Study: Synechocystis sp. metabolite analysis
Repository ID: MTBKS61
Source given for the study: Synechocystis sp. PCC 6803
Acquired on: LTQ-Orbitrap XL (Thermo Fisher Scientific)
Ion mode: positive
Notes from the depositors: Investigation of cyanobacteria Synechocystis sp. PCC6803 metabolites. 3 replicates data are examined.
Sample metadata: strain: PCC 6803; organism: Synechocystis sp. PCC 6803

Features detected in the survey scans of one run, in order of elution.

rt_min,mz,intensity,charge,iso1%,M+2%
5.59,346.1131,2.0e5,-,-,-
5.59,351.0684,1.5e5,-,-,-
5.59,1096.5631,1.4e5,2,103,-
5.59,1145.5997,1.1e5,1,54,-
5.59,223.0600,8.6e4,-,-,-
5.59,844.4558,7.3e4,-,-,-
5.59,1301.2117,7.1e4,-,-,-
5.59,386.3262,7.1e4,-,-,-
5.59,639.3851,6.8e4,-,-,-
5.59,1181.5769,5.9e4,-,-,-
5.59,454.4001,5.7e4,-,-,-
5.59,558.8317,5.4e4,-,-,-
5.59,618.3609,5.3e4,-,-,-
5.64,258.2790,1.7e5,-,-,-
5.64,577.2768,5.7e4,-,-,-
5.64,325.3211,4.5e4,-,-,-
5.64,810.8824,3.9e4,-,-,-
5.64,344.3156,3.5e4,-,-,-
5.68,440.3844,2.2e5,1,29,-
5.68,856.4899,1.0e5,-,-,-
5.68,839.4635,6.8e4,-,-,-
5.68,438.4051,6.0e4,-,-,-
5.68,300.2895,5.1e4,-,-,-
5.68,566.8293,4.6e4,-,-,-
5.68,369.3585,4.4e4,-,-,-
5.68,681.4054,3.3e4,-,-,-
5.73,162.0760,2.3e5,-,-,-
5.73,176.0553,2.1e5,-,-,-
5.73,1082.5597,1.5e5,1,59,-
5.73,260.1491,8.3e4,-,-,-
5.73,571.2876,7.9e4,-,-,-
5.73,158.0447,7.8e4,-,-,-
5.73,314.3053,7.4e4,-,-,-
5.73,872.4851,4.8e4,-,-,-
5.73,762.4997,3.7e4,-,-,-
5.78,424.2175,8.9e4,-,-,-
5.78,242.1386,7.0e4,-,-,-
5.78,233.1131,6.1e4,-,-,-
5.78,344.1814,5.7e4,-,-,-
5.78,469.2754,5.4e4,-,-,-
5.78,767.4355,5.1e4,-,-,-
5.78,844.5789,4.8e4,1,66,-
5.78,329.3160,4.7e4,-,-,-
5.78,874.9460,3.5e4,-,-,-
5.78,772.4599,3.3e4,-,-,-
5.83,255.1073,1.4e5,-,-,-
5.83,315.2640,7.9e4,-,-,-
5.83,288.2896,7.3e4,-,-,-
5.83,235.1758,7.1e4,-,-,-
5.83,245.2030,6.8e4,-,-,-
5.83,378.0452,6.0e4,-,-,-
5.83,408.3582,5.9e4,-,-,-
5.83,1100.5705,5.4e4,1,53,-
5.83,1066.5649,5.0e4,-,-,-
5.83,613.4421,4.9e4,-,-,-
5.83,442.3160,4.6e4,-,-,-
5.83,446.3486,4.4e4,-,-,-
5.83,200.1452,3.8e4,-,-,-
5.83,1123.6316,3.4e4,-,-,-
5.83,432.3680,3.2e4,-,-,-
5.88,430.2433,1.8e5,1,22,-
5.88,209.2012,1.6e5,-,-,-
5.88,830.4745,1.4e5,-,-,-
5.88,1227.6868,1.1e5,1,64,22
5.88,436.3894,8.2e4,-,-,-
5.88,698.4312,5.9e4,-,-,-
5.88,835.4292,5.3e4,-,-,-
5.88,450.4052,5.1e4,-,-,-
5.88,299.3056,4.6e4,-,-,-
5.88,340.1819,3.6e4,-,-,-
5.88,422.3737,3.5e4,-,-,-
5.93,426.4052,1.0e5,-,-,-
5.93,294.2637,1.0e5,-,-,-
5.93,448.3894,8.3e4,-,-,-
5.93,696.4165,7.6e4,-,-,-
5.93,314.2688,5.9e4,-,-,-
5.93,374.3263,5.6e4,-,-,-
5.93,586.4313,5.2e4,-,-,-
5.93,272.2582,4.3e4,-,-,-
5.93,771.3889,3.3e4,3,139,-
5.93,1249.6695,3.1e4,-,-,-
5.98,674.3631,1.7e5,2,70,-
5.98,355.1579,1.6e5,2,38,-
5.98,1004.4996,1.6e5,1,39,-
5.98,800.5519,1.5e5,1,48,-
5.98,1464.7977,1.4e5,2,123,-
5.98,725.4431,1.4e5,1,39,-
5.98,301.2848,1.1e5,-,-,-
5.98,434.3738,1.0e5,1,33,-
5.98,693.3457,9.3e4,1,51,-
5.98,266.2324,8.5e4,-,-,-
5.98,1982.1856,8.5e4,-,-,-
5.98,432.3582,8.5e4,-,-,-
5.98,842.5624,8.3e4,1,53,-
5.98,666.3747,7.8e4,2,82,-
5.98,457.3635,6.4e4,-,-,-
5.98,817.4432,6.2e4,-,-,-
5.98,739.3423,5.9e4,-,-,-
5.98,739.4590,5.9e4,-,-,-
5.98,182.0524,5.7e4,-,-,-
5.98,831.3354,5.4e4,-,-,-
5.98,682.3495,5.2e4,-,-,-
5.98,1291.7637,5.1e4,-,-,-
5.98,810.4854,5.0e4,-,-,-
5.98,1048.5363,4.7e4,-,-,-
5.98,621.2919,4.0e4,-,-,-
5.98,662.3503,3.7e4,-,-,-
5.98,1133.7413,3.6e4,-,-,-
5.98,250.2093,3.6e4,-,-,-
5.98,388.3419,3.3e4,-,-,-
5.98,723.3643,3.3e4,-,-,-
6.04,412.3895,1.9e5,1,31,-
6.04,784.3975,1.7e5,1,31,-
6.04,413.3483,1.6e5,-,-,-
6.04,1014.6934,1.2e5,1,69,-
6.04,694.4007,9.8e4,-,-,-
6.04,714.4271,9.5e4,-,-,-
6.04,385.3422,8.9e4,-,-,-
6.04,818.4215,8.5e4,-,-,-
6.04,1214.4251,8.4e4,-,-,-
6.04,1007.9828,7.4e4,-,-,-
6.04,384.3106,5.8e4,-,-,-
6.04,756.4198,5.2e4,-,-,-
6.04,1148.5978,4.1e4,1,89,-
6.04,410.3739,3.6e4,-,-,-
6.04,579.0436,3.4e4,-,-,-
6.10,1493.4403,1.6e5,2,218,-
6.10,1214.0900,9.1e4,1,105,-
6.10,1214.7589,9.1e4,-,-,-
6.10,1505.4343,6.4e4,-,-,-
6.10,1008.3173,6.3e4,-,-,-
6.10,1010.9817,4.7e4,3,140,-
6.10,1324.7835,4.7e4,-,-,-
6.15,653.3742,1.5e5,1,34,-
6.15,829.5936,1.4e5,1,47,-
6.15,675.3562,1.3e5,1,27,-
6.15,1001.6384,1.3e5,3,197,-
6.15,1003.2901,1.0e5,3,192,-
6.15,448.1447,1.0e5,-,-,-
6.15,271.2742,8.8e4,-,-,-
6.15,418.3525,8.6e4,-,-,-
6.15,491.3213,7.3e4,-,-,-
6.15,319.1973,5.2e4,-,-,-
6.15,431.1182,4.8e4,-,-,-
6.15,382.2948,4.7e4,-,-,-
6.15,1502.4555,4.2e4,2,131,-
6.15,1009.6298,3.9e4,-,-,-
6.15,1008.6120,3.7e4,3,152,-
6.15,358.2951,3.3e4,-,-,-
6.20,846.4350,7.3e4,-,-,-
6.20,1154.5716,6.5e4,1,47,-
6.20,928.5475,6.2e4,-,-,-
6.20,1007.3142,5.7e4,3,141,-
6.20,1009.2976,5.6e4,-,-,-
6.20,873.5830,5.5e4,1,50,-
6.20,330.1658,5.1e4,-,-,-
6.20,1524.9835,4.9e4,-,-,-
6.20,348.1755,4.6e4,-,-,-
6.20,1128.5921,4.4e4,-,-,-
6.20,886.5888,4.3e4,-,-,-
6.20,990.2112,3.5e4,-,-,-
6.20,1010.6175,3.3e4,3,189,-
6.20,1017.3262,3.2e4,-,-,-
6.25,816.5467,1.6e5,1,47,-
6.25,615.1796,1.1e5,1,51,-
6.25,342.2636,8.6e4,-,-,-
6.25,358.1606,8.3e4,-,-,-
6.25,1362.2635,4.7e4,-,-,-
6.25,378.0254,3.5e4,-,-,-
6.25,818.5648,3.1e4,-,-,-
6.29,432.3681,6.9e4,-,-,-
6.29,1098.5543,5.1e4,1,59,-
6.29,1538.4988,4.2e4,2,121,-
6.29,991.2906,4.2e4,3,159,-
6.29,830.4568,3.9e4,-,-,-
6.29,376.0474,3.8e4,-,-,-
6.29,810.9403,3.5e4,-,-,-
6.29,286.2375,3.2e4,-,-,-
6.29,810.3759,3.2e4,1,66,-
6.34,574.3519,1.2e5,1,35,-
6.34,570.8266,8.6e4,2,40,-
6.34,785.4367,7.2e4,1,58,-
6.34,920.5947,5.5e4,-,-,-
6.34,860.5733,3.4e4,-,-,-
6.39,1138.5763,9.3e4,1,62,-
6.39,586.9691,8.4e4,-,-,-
6.39,232.1695,8.2e4,1,15,-
6.39,1178.5694,6.5e4,1,55,-
6.39,415.6990,6.1e4,-,-,-
6.39,1360.7596,5.4e4,2,151,-
6.39,380.0417,4.7e4,-,-,-
6.39,768.4388,4.6e4,-,-,-
6.39,300.2168,3.7e4,-,-,-
6.39,1018.4822,3.7e4,-,-,-
6.39,561.3564,3.6e4,-,-,-
6.39,924.5448,3.6e4,-,-,-
6.39,1087.6805,3.2e4,-,-,-
6.44,235.1748,7.6e4,-,-,-
6.44,534.9363,5.1e4,3,145,-
6.44,441.6780,3.9e4,-,-,-
6.44,914.5327,3.8e4,1,40,-
6.49,178.0355,1.6e5,-,-,-
6.49,934.5735,5.9e4,1,59,-
6.49,874.5012,5.4e4,-,-,-
6.49,752.4438,5.4e4,-,-,-
6.49,229.1410,4.6e4,-,-,-
6.49,548.6033,4.5e4,-,-,-
6.49,890.4781,4.2e4,-,-,-
6.54,212.1181,2.0e5,-,-,-
6.54,229.0818,1.9e5,-,-,-
6.54,748.4842,1.6e5,1,41,-
6.54,578.3911,7.3e4,-,-,-
6.54,951.9512,4.8e4,2,103,-
6.54,272.1912,4.3e4,-,-,-
6.54,839.4635,3.9e4,-,-,-
6.54,692.4213,3.5e4,-,-,-
6.59,416.2276,1.5e5,1,22,-
6.64,834.5574,1.4e5,1,46,10
6.64,1006.4890,6.8e4,1,40,-
6.64,306.0616,4.9e4,-,-,-
6.64,1114.5529,4.1e4,-,-,-
6.64,922.6109,3.5e4,1,59,-
6.69,245.1131,2.0e5,-,-,-
6.69,1078.6458,1.8e5,1,66,16
6.69,227.1026,8.9e4,-,-,-
6.69,734.4685,6.1e4,1,37,-
6.69,285.1055,4.7e4,-,-,-
6.69,308.1815,4.6e4,-,-,-
6.69,832.5419,4.1e4,-,-,-
6.69,476.2712,3.3e4,-,-,-
6.74,794.4898,1.3e5,1,38,-
6.74,720.4529,4.0e4,-,-,-
6.74,532.3051,3.1e4,-,-,-
6.79,992.4732,4.6e4,1,54,-
6.85,1188.7648,1.1e5,1,73,28
6.85,908.4829,4.4e4,1,32,-
6.85,552.3547,4.1e4,-,-,-
6.85,762.4999,3.6e4,-,-,-
6.91,155.1542,1.9e5,-,-,-
6.91,1089.5972,7.1e4,-,-,-
6.91,958.4710,6.7e4,1,43,-
6.91,1114.6081,5.5e4,1,74,-
6.91,308.0909,4.8e4,-,-,-
6.96,1050.6143,1.6e5,1,61,19
6.96,167.0128,1.4e5,-,-,-
6.96,972.4863,1.0e5,1,49,-
6.96,259.0923,9.5e4,-,-,-
6.96,449.6754,6.5e4,2,37,-
6.96,1112.5919,4.2e4,1,68,-
6.96,1074.6144,4.2e4,1,72,-
6.96,847.3766,3.9e4,2,90,-
6.96,936.5898,3.9e4,1,48,-
7.01,357.1766,2.1e5,1,17,-
7.01,872.4852,6.8e4,1,28,-
7.01,151.0352,6.7e4,-,-,-
7.01,875.5992,6.4e4,1,46,-
7.01,1082.5983,4.9e4,1,73,-
7.01,1255.5324,4.8e4,1,49,-
7.01,667.2392,3.8e4,1,36,-
7.06,316.2117,2.2e5,1,17,-
7.06,1088.5938,1.3e5,-,-,-
7.06,187.0713,6.1e4,-,-,-
7.06,1078.6099,5.9e4,1,56,-
7.06,457.6729,4.2e4,-,-,-
7.06,456.3794,3.3e4,-,-,-
7.06,1219.8129,3.2e4,-,-,-
7.11,1619.8226,1.3e5,1,78,-
7.11,473.6589,1.1e5,2,50,-
7.11,526.2579,3.3e4,-,-,-
7.17,1202.7807,8.9e4,1,79,31
7.17,319.1134,7.1e4,-,-,-
7.17,1064.5931,4.9e4,1,62,-
7.17,415.6992,3.3e4,-,-,-
7.22,482.6642,1.8e5,2,54,-
7.22,964.3220,4.8e4,-,-,-
7.22,1072.5988,4.4e4,1,75,-
7.22,541.9483,3.7e4,-,-,-
7.22,392.2874,3.6e4,-,-,-
7.22,338.3415,3.4e4,-,-,-
7.28,218.1135,1.3e5,-,-,-
7.28,692.4579,1.2e5,1,32,-
7.28,249.1080,8.7e4,-,-,-
7.28,1128.5865,3.2e4,1,70,-
7.33,277.1030,1.8e5,-,-,-
7.33,231.0975,1.0e5,-,-,-
7.33,988.6204,7.7e4,1,65,-
7.33,1621.8276,5.4e4,-,-,-
7.38,276.1077,1.8e5,1,11,-
7.38,316.1001,1.8e5,1,13,-
7.38,177.0506,1.1e5,-,-,-
7.38,236.9981,9.5e4,-,-,-
7.38,990.6368,8.5e4,1,54,26
7.38,618.3054,5.2e4,1,34,-
7.38,200.1838,3.5e4,-,-,-
7.44,158.0964,6.9e4,-,-,-
7.44,766.4949,4.0e4,1,31,-
7.50,172.9563,4.4e4,-,-,-
7.50,386.1532,3.9e4,-,-,-
7.55,364.1713,1.4e5,1,13,-
7.55,346.1607,5.2e4,-,-,-
7.61,551.3514,1.9e5,2,55,-
7.61,1044.4977,8.5e4,1,56,-
7.65,391.2841,1.4e5,-,-,-
7.65,1030.4824,7.4e4,1,51,-
7.71,270.0641,2.0e5,-,-,-
7.71,462.1945,9.8e4,-,-,-
7.71,474.6667,9.8e4,2,42,-
7.71,260.1491,8.4e4,-,-,-
7.71,440.2125,7.7e4,-,-,-
7.71,242.1386,6.8e4,-,-,-
7.71,423.0959,6.0e4,-,-,-
7.71,245.0891,3.4e4,-,-,-
7.76,1122.5994,2.0e5,-,-,-
7.76,175.0532,1.7e5,-,-,-
7.76,264.0501,1.4e5,-,-,-
7.76,386.0847,1.1e5,-,-,-
7.76,246.0739,9.3e4,-,-,-
7.76,1109.6252,8.8e4,1,104,-
7.76,489.1463,8.7e4,-,-,-
7.76,481.6564,7.6e4,2,60,-
7.76,322.1131,6.7e4,-,-,-
7.76,171.5340,5.3e4,-,-,-
7.76,932.4497,5.2e4,2,67,-
7.76,286.1031,4.2e4,-,-,-
7.76,284.5634,3.3e4,-,-,-
7.81,821.4057,2.3e5,2,87,-
7.81,256.0613,8.9e4,-,-,-
7.81,418.6752,7.6e4,2,45,-
7.81,162.5287,6.8e4,-,-,-
7.81,191.0282,6.1e4,-,-,-
7.81,235.1744,5.1e4,-,-,-
7.81,163.5452,3.6e4,-,-,-
7.86,490.6617,1.4e5,2,43,-
7.86,1104.5887,1.3e5,1,50,-
7.86,1004.6154,3.7e4,-,-,-
7.91,413.1413,1.2e5,1,12,-
7.91,310.2123,9.6e4,-,-,-
7.91,276.1076,6.1e4,-,-,-
7.91,1008.6476,4.4e4,1,60,-
7.91,1285.3385,3.6e4,-,-,-
7.96,1123.6034,1.0e5,-,-,-
7.96,1285.6730,4.2e4,-,-,-
7.96,235.1918,3.3e4,-,-,-
8.00,978.4938,6.0e4,1,63,-
8.00,235.1866,5.8e4,-,-,-
8.00,541.9491,4.8e4,-,-,-
8.00,180.1019,4.2e4,-,-,-
8.00,1232.8236,3.4e4,1,35,-
8.05,1036.5362,6.9e4,1,46,-
8.05,474.2267,6.0e4,-,-,-
8.05,562.8376,5.9e4,-,-,-
8.05,810.3803,4.8e4,2,91,-
8.05,548.6032,4.7e4,-,-,-
8.05,272.0876,4.7e4,-,-,-
8.05,1150.9705,4.7e4,3,191,-
8.05,376.0279,3.7e4,-,-,-
8.05,378.0249,3.4e4,-,-,-
8.05,664.4264,3.3e4,-,-,-
8.10,482.6642,1.4e5,2,47,-
8.10,266.1246,1.3e5,-,-,-
8.10,368.1273,7.4e4,-,-,-
8.10,377.1454,7.0e4,-,-,-
8.10,266.2325,4.9e4,-,-,-
8.10,946.7708,4.5e4,-,-,-
8.10,1006.6316,4.0e4,1,82,-
8.15,462.2266,5.0e4,-,-,-
8.15,317.1454,3.3e4,-,-,-
8.20,217.0818,1.0e5,-,-,-
8.20,194.1175,3.3e4,-,-,-
8.25,980.5363,2.3e5,1,53,14
8.25,780.4740,1.1e5,1,47,-
8.30,276.1189,6.9e4,-,-,-
8.30,978.5205,5.6e4,1,51,-
8.30,235.1688,3.3e4,-,-,-
8.35,959.9487,2.3e5,2,86,-
8.35,599.1423,2.0e5,-,-,-
8.35,491.1190,2.0e5,1,15,-
8.35,317.1012,1.4e5,-,-,-
8.35,908.3484,1.0e5,1,48,-
8.35,493.1346,9.7e4,-,-,-
8.35,379.0478,4.6e4,-,-,-
8.35,705.4528,3.5e4,-,-,-
8.35,752.4790,3.5e4,-,-,-
8.40,298.1145,1.9e5,1,11,-
8.40,966.5204,1.8e5,1,51,-
8.40,415.4482,1.6e5,-,-,-
8.40,964.6210,5.6e4,1,54,-
8.40,426.6726,4.2e4,2,44,-
8.40,411.7042,3.4e4,-,-,-
8.45,632.2848,3.8e4,-,-,-
8.45,238.1912,3.6e4,-,-,-
8.50,994.5153,1.4e5,1,57,-
8.50,534.9362,5.4e4,-,-,-
8.50,260.0876,4.2e4,-,-,-
8.50,962.6048,3.6e4,1,45,-
8.55,724.4477,8.6e4,1,37,-
8.55,792.2717,5.2e4,1,36,-
8.55,1140.6103,4.6e4,-,-,-
8.55,501.1690,4.4e4,-,-,-
8.55,752.4427,4.1e4,1,45,-
